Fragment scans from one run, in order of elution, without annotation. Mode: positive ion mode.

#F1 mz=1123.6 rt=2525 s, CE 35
1065.6(100)
1066.6(61)
1105.7(23)
1067.7(18)
1106.6(14)
994.6(7)
1107.7(5)
995.6(5)
1037.6(4)
1038.5(3)

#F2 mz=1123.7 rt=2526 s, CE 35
1065.6(100)
1066.6(63)
1105.6(25)
1067.7(22)
1106.7(14)
994.6(7)
1107.7(6)
995.6(4)
1095.7(3)
1037.6(3)

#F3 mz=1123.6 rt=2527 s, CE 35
1065.6(100)
1066.6(67)
1105.7(25)
1067.6(17)
1106.6(14)
994.7(6)
1107.6(6)
1037.6(5)
1095.7(5)
995.6(4)

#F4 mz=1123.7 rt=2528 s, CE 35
1065.6(100)
1066.6(55)
1105.6(20)
1067.7(18)
1106.6(13)
994.6(6)
1107.6(5)
995.6(4)
1037.7(3)

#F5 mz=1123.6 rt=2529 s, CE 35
1065.7(100)
1066.7(55)
1105.6(21)
1067.7(15)
1106.7(14)
994.5(8)
1107.7(4)
1095.7(4)
995.6(3)
1037.7(3)

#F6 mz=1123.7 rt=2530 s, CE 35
1065.6(100)
1066.6(66)
1105.7(26)
1067.6(19)
1106.6(14)
994.6(8)
1107.7(6)
995.7(4)
1037.7(4)

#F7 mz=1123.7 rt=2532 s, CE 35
1065.6(100)
1066.6(58)
1105.6(22)
1067.6(18)
1106.7(16)
994.6(7)
995.6(5)
1037.6(4)
1107.7(4)
1095.7(4)
863.5(4)

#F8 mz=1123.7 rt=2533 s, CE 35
1065.6(100)
1066.7(63)
1105.7(27)
1067.7(18)
1106.7(15)
994.6(6)
1107.8(5)
995.5(4)

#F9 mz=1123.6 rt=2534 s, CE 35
1065.6(100)
1066.6(75)
1105.6(22)
1067.6(21)
1106.7(18)
994.6(8)
995.7(5)
1107.7(4)
1037.7(4)
1095.6(4)

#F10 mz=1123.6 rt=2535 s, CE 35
1065.6(100)
1066.6(63)
1105.6(22)
1067.7(19)
1106.7(17)
1107.7(7)
994.6(6)
995.7(6)
1037.6(4)
1095.6(4)

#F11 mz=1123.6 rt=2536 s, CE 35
1065.6(100)
1066.7(63)
1105.7(23)
1067.6(20)
1106.8(15)
994.6(7)
1107.7(5)
995.6(5)
1037.7(3)

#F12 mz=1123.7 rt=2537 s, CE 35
1065.6(100)
1066.6(59)
1105.7(23)
1067.6(23)
1106.7(17)
994.7(9)
1107.7(6)
995.6(4)
1037.6(4)
1096.8(4)
1095.7(3)

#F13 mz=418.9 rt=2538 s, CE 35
287.1(100)
288.1(4)

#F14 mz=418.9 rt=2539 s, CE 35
287.1(100)

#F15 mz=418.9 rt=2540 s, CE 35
287.1(100)

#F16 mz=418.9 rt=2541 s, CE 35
287.1(100)

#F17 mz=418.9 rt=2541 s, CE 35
287.1(100)
288.1(3)

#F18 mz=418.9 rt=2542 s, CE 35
287.1(100)

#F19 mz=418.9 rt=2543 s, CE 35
287.1(100)
288.1(4)

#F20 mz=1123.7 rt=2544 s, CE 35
1065.6(100)
1066.6(60)
1105.7(24)
1067.6(18)
1106.7(14)
994.6(7)
1107.8(5)
1037.6(4)
995.6(4)
1095.6(3)

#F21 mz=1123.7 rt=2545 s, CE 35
1065.7(100)
1066.6(62)
1105.7(24)
1067.8(22)
1106.7(16)
994.6(9)
1107.8(5)
995.6(4)
1095.7(4)
1037.5(3)

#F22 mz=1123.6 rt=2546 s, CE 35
1065.7(100)
1066.7(59)
1105.7(20)
1067.8(18)
1106.7(16)
994.5(6)
1107.7(6)
995.6(5)

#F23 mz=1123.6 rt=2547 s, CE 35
1065.7(100)
1066.7(62)
1105.7(22)
1106.6(18)
1067.7(17)
994.6(8)
1107.6(7)
995.6(4)
1095.7(4)

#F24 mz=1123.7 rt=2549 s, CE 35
1065.7(100)
1066.6(65)
1105.6(27)
1067.7(19)
1106.7(16)
994.6(8)
1107.8(6)
995.6(6)
1037.6(4)
1095.6(4)
863.5(3)

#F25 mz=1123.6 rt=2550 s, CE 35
1065.6(100)
1066.6(60)
1105.7(25)
1067.6(18)
1106.6(17)
994.6(8)
995.6(4)
1107.7(4)
1037.7(4)
1095.6(4)

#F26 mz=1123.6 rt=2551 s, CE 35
1065.6(100)
1066.6(54)
1105.7(20)
1067.7(18)
1106.6(15)
994.6(7)
1107.6(4)
995.6(4)
1095.6(4)
1037.7(3)

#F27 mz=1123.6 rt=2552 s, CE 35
1065.7(100)
1066.6(63)
1105.7(24)
1067.6(18)
1106.7(18)
994.6(7)
1107.8(4)
995.6(4)
1037.7(4)
1095.7(3)

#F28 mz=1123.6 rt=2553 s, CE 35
1065.7(100)
1066.7(63)
1105.7(24)
1106.7(16)
1067.7(15)
994.5(7)
1107.6(6)
995.6(4)
1037.6(4)
1038.7(4)

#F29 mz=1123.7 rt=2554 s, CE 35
1065.6(100)
1066.6(64)
1105.7(24)
1067.6(20)
1106.7(14)
994.6(9)
1107.7(6)
995.6(4)
1037.6(4)
1095.6(4)
1038.7(3)

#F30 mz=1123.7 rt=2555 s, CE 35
1065.6(100)
1066.7(64)
1105.6(25)
1067.7(18)
1106.7(16)
994.6(7)
1107.7(5)
995.6(5)
1095.6(4)
1037.6(3)

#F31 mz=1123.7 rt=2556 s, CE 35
1065.6(100)
1066.6(69)
1105.7(25)
1067.6(17)
1106.7(15)
994.7(8)
1107.7(4)
1095.6(4)
995.7(4)
1037.7(3)
863.4(3)

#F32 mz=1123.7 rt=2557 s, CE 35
1065.6(100)
1066.6(60)
1105.7(23)
1067.7(20)
1106.7(14)
1107.8(7)
994.7(6)
1037.6(4)
1096.7(4)
995.5(4)

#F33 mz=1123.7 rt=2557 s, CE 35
1065.7(100)
1066.6(62)
1105.7(24)
1067.7(18)
1106.6(16)
994.6(8)
1107.8(6)
1095.7(5)
1037.7(4)
995.6(4)
863.5(3)

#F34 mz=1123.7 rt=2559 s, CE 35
1065.6(100)
1066.7(66)
1105.7(23)
1067.6(19)
1106.7(16)
994.6(8)
995.6(5)
1107.6(4)
1037.6(4)
1038.5(4)
1095.5(4)

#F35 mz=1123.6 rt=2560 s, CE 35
1065.6(100)
1066.6(62)
1105.7(25)
1067.7(17)
1106.6(15)
994.6(7)
1107.7(5)
995.6(5)
1037.6(3)

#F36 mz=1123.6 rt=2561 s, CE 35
1065.6(100)
1066.7(61)
1105.6(23)
1067.8(19)
1106.7(16)
994.6(6)
1107.7(5)
995.6(4)
1095.7(4)
1037.6(3)
863.5(3)

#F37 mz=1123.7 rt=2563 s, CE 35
1065.6(100)
1066.7(58)
1105.7(22)
1067.7(19)
1106.7(15)
994.6(6)
1107.7(5)
1037.6(4)
1095.6(4)
995.6(3)

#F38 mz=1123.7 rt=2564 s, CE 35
1065.6(100)
1066.7(63)
1105.7(23)
1067.6(19)
1106.7(15)
994.6(7)
1107.7(5)
995.7(5)
1037.6(3)

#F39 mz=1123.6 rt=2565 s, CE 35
1065.7(100)
1066.7(63)
1105.7(24)
1067.6(18)
1106.6(16)
994.6(7)
1107.7(5)
995.6(5)
1095.7(4)
1037.7(3)

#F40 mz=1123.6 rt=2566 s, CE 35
1065.7(100)
1066.7(63)
1105.7(28)
1067.7(20)
1106.7(15)
994.5(7)
995.6(6)
1095.7(5)
1107.7(5)
1037.7(4)

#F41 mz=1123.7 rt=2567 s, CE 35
1065.6(100)
1066.6(60)
1105.6(24)
1106.6(18)
1067.7(18)
994.6(8)
1107.7(5)
995.6(3)
1037.7(3)

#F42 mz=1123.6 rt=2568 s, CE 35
1065.7(100)
1066.6(59)
1105.7(24)
1067.6(17)
1106.7(14)
994.6(7)
995.7(4)
1107.6(4)
1095.6(4)
1037.6(3)

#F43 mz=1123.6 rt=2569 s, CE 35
1065.6(100)
1066.7(61)
1105.6(22)
1106.6(17)
1067.8(15)
994.5(7)
1107.7(4)
995.5(4)
1095.6(3)
863.4(3)

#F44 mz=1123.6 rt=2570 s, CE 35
1065.7(100)
1066.7(63)
1105.7(25)
1067.7(19)
1106.7(17)
994.5(7)
995.5(6)
1095.7(4)
1107.7(4)
1037.6(4)

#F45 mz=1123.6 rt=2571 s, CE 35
1065.6(100)
1066.6(64)
1105.6(25)
1067.7(19)
1106.7(16)
994.5(10)
995.7(5)
1037.6(5)
1095.7(4)
1107.8(4)

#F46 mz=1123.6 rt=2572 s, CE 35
1065.6(100)
1066.6(56)
1105.6(24)
1067.6(16)
1106.7(15)
994.6(6)
995.6(5)
1107.7(5)
1037.6(3)
1095.7(3)

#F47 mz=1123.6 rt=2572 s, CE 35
1065.6(100)
1066.6(62)
1105.6(25)
1067.7(16)
1106.7(15)
994.6(7)
1107.8(4)
995.6(4)
1095.6(4)
1037.7(3)

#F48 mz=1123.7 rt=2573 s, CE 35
1065.7(100)
1066.6(63)
1105.6(26)
1067.7(22)
1106.7(14)
994.6(7)
1107.6(5)
1037.6(4)
995.7(4)
1095.6(4)

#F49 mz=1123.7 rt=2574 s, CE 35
1065.6(100)
1066.6(59)
1105.6(22)
1067.6(17)
1106.7(15)
994.6(8)
1107.7(5)
995.6(4)
1037.7(3)
1096.6(3)

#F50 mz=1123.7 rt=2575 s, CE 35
1065.6(100)
1066.6(60)
1105.6(23)
1067.7(19)
1106.7(13)
994.6(9)
995.6(4)
1095.7(4)
1107.7(4)
1038.6(3)

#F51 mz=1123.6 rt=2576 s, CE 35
1065.6(100)
1066.7(60)
1105.7(25)
1067.7(17)
1106.7(14)
994.6(7)
1107.7(5)
995.6(4)
1037.6(3)

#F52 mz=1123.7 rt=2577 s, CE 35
1065.6(100)
1066.7(57)
1105.6(23)
1067.6(17)
1106.6(14)
994.6(7)
1107.8(4)
995.6(4)
1095.6(4)
1037.6(3)

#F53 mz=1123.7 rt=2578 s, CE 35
1065.7(100)
1066.6(58)
1105.7(23)
1067.6(21)
1106.7(15)
994.6(8)
1107.7(6)
995.7(5)
1095.7(4)
1037.6(3)

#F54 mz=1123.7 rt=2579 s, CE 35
1065.7(100)
1066.7(68)
1105.7(24)
1106.7(17)
1067.8(16)
994.6(6)
1107.6(5)
1037.6(4)
995.6(4)

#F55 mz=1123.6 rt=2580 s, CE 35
1065.7(100)
1066.6(59)
1105.7(24)
1067.6(19)
1106.7(16)
994.6(8)
1107.7(6)
995.6(4)
1095.8(4)

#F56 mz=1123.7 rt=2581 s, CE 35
1065.6(100)
1066.6(57)
1105.6(22)
1067.7(19)
1106.6(16)
994.7(7)
1107.8(4)
995.6(4)
1037.6(3)
863.5(3)

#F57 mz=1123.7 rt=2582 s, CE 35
1065.7(100)
1066.6(58)
1105.7(23)
1067.7(21)
1106.7(15)
994.5(7)
1107.7(5)
995.6(4)
1095.7(3)

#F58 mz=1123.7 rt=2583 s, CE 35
1065.6(100)
1066.7(66)
1105.7(27)
1067.7(22)
1106.7(16)
994.5(7)
1107.7(5)
1037.7(5)
1095.7(5)
995.5(4)

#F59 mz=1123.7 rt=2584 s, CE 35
1065.7(100)
1066.6(56)
1105.7(23)
1067.7(18)
1106.7(16)
994.6(8)
1107.7(5)
1037.7(4)
995.6(4)
1095.7(4)

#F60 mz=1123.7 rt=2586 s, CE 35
1065.6(100)
1066.6(66)
1105.7(26)
1067.6(21)
1106.7(15)
994.6(7)
1107.8(5)
1095.6(4)
995.6(4)
1037.6(4)
1038.7(3)

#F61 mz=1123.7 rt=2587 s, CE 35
1065.6(100)
1066.7(60)
1105.7(24)
1067.6(19)
1106.7(15)
994.6(7)
1107.7(5)
995.6(4)
1037.7(4)
1095.6(3)

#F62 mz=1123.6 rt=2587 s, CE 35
1065.7(100)
1066.7(59)
1105.7(24)
1067.6(18)
1106.7(14)
994.6(7)
1107.7(4)
995.5(4)
1038.7(3)
1037.7(3)

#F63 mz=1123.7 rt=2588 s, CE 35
1065.6(100)
1066.7(58)
1105.7(24)
1067.8(20)
1106.7(14)
1107.7(7)
994.5(6)
1037.6(4)
995.6(4)
1095.6(3)
863.4(3)

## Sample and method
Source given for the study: Lotus japonicus
Acquired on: LTQ-FT (Thermo Fisher Scientific)
This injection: organism: Lotus japonicus; tissue: flower; ecotype: MG-20
Project: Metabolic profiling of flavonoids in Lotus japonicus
